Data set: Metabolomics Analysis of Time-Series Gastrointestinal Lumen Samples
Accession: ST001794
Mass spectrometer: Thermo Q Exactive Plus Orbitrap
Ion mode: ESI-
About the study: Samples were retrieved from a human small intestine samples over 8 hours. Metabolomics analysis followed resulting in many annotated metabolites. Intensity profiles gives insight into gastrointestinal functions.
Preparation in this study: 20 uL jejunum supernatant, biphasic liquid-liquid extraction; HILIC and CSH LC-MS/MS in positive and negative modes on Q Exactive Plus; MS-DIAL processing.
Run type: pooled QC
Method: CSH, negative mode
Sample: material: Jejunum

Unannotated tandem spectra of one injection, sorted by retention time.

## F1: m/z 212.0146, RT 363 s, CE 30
m/z,I(rel)
148.1116,1.000
146.0959,0.486
140.9999,0.339
92.0489,0.326
136.0420,0.243
156.0110,0.199
134.0258,0.054

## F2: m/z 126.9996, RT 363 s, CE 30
m/z,I(rel)
80.8541,1.000
86.0283,0.990
85.6805,0.910

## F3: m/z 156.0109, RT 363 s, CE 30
m/z,I(rel)
156.0109,1.000
92.0489,0.493
79.9794,0.037
78.9716,0.016
132.1610,0.008

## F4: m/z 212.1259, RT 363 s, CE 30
m/z,I(rel)
148.1116,1.000
146.0959,0.505
92.0490,0.356
141.0000,0.352
156.0110,0.248
136.0422,0.234
212.1235,0.064
134.0261,0.061

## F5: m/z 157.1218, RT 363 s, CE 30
m/z,I(rel)
157.1218,1.000
113.9246,0.657
98.9377,0.159
93.0526,0.089
75.0072,0.048
113.0954,0.043
71.9243,0.019

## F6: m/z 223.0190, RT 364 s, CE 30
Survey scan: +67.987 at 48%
m/z,I(rel)
141.0154,1.000
141.0519,0.061

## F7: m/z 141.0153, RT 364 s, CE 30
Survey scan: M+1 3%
m/z,I(rel)
106.7044,1.000
120.5698,0.922
97.6552,0.907
80.6267,0.785
94.0750,0.778

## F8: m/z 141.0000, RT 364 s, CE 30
m/z,I(rel)
133.3333,1.000
92.6339,0.999
72.8102,0.957

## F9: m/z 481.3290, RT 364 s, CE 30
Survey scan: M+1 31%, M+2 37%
m/z,I(rel)
391.2317,1.000
361.7454,0.625
373.6804,0.537
168.0765,0.535
192.9857,0.526
116.1351,0.484

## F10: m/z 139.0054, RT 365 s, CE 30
m/z,I(rel)
96.9585,1.000
139.0057,0.353
129.1457,0.041
70.3699,0.037
80.6903,0.036

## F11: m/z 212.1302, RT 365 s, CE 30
m/z,I(rel)
148.1115,1.000
146.0959,0.499
140.9999,0.362
92.0489,0.303
136.0420,0.251
156.0108,0.204
134.0265,0.061

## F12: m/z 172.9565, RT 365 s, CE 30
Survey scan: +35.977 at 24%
m/z,I(rel)
154.9458,1.000
172.9564,0.198
76.9682,0.019

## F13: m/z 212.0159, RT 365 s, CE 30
m/z,I(rel)
148.1116,1.000
146.0959,0.524
92.0489,0.341
140.9997,0.334
136.0419,0.256
156.0109,0.230
212.0123,0.081
134.0265,0.063

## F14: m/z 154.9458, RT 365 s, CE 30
m/z,I(rel)
154.9458,1.000
72.9913,0.046
108.9263,0.010

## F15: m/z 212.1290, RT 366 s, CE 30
m/z,I(rel)
148.1115,1.000
146.0959,0.472
140.9999,0.297
92.0489,0.268
136.0421,0.245
156.0109,0.233

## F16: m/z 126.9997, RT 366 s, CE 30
m/z,I(rel)
123.9287,1.000
75.3137,0.902
82.1562,0.877
78.2594,0.851

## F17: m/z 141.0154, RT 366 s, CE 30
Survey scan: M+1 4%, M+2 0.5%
m/z,I(rel)
106.3068,1.000
119.2107,0.984
115.3129,0.962
101.4119,0.944
97.0836,0.909
74.2364,0.867

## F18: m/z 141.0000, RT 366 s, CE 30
m/z,I(rel)
118.4515,1.000
88.3296,0.958
77.2545,0.926
137.8277,0.892
79.7088,0.798
77.0840,0.756

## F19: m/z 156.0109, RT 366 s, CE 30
m/z,I(rel)
156.0109,1.000
92.0489,0.451
79.9796,0.035
78.9717,0.033
111.0753,0.008

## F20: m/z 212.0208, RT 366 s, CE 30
m/z,I(rel)
148.1115,1.000
146.0960,0.460
140.9998,0.341
92.0489,0.289
136.0421,0.223
156.0109,0.204
134.0267,0.055

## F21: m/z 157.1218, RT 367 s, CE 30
m/z,I(rel)
157.1218,1.000
113.9245,0.724
98.9376,0.208
93.0528,0.059
75.0074,0.036

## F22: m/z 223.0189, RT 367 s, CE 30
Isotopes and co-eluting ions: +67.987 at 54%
m/z,I(rel)
141.0153,1.000
201.4225,0.068
152.5095,0.042
99.0723,0.040
74.2494,0.039

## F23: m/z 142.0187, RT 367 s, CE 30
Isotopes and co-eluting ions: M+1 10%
m/z,I(rel)
80.6792,1.000
95.1204,0.983

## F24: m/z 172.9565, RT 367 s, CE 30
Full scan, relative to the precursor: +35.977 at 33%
m/z,I(rel)
154.9458,1.000
172.9565,0.201
76.9684,0.018

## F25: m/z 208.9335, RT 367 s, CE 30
m/z,I(rel)
197.0178,1.000
126.9996,0.819
172.9563,0.324
154.9459,0.224
118.0263,0.159

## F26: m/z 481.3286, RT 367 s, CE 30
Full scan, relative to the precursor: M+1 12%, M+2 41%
m/z,I(rel)
391.2379,1.000
262.8124,0.948
460.4034,0.892
133.9387,0.750
202.9796,0.728
253.8030,0.715

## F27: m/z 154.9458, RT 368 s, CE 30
m/z,I(rel)
154.9458,1.000
72.9915,0.040
70.5734,0.011
87.0085,0.010

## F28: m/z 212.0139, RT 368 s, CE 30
m/z,I(rel)
148.1116,1.000
146.0959,0.457
140.9999,0.342
92.0490,0.325
156.0109,0.257
136.0420,0.236
212.0112,0.073
134.0264,0.065

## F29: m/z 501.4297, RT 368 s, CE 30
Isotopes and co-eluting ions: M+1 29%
m/z,I(rel)
501.4303,1.000
479.6186,0.045
121.5722,0.045
184.9695,0.042
80.2879,0.042
71.2461,0.042

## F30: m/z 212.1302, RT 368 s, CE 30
m/z,I(rel)
148.1116,1.000
146.0959,0.491
92.0489,0.372
140.9998,0.353
156.0109,0.251
136.0420,0.228
134.0269,0.055
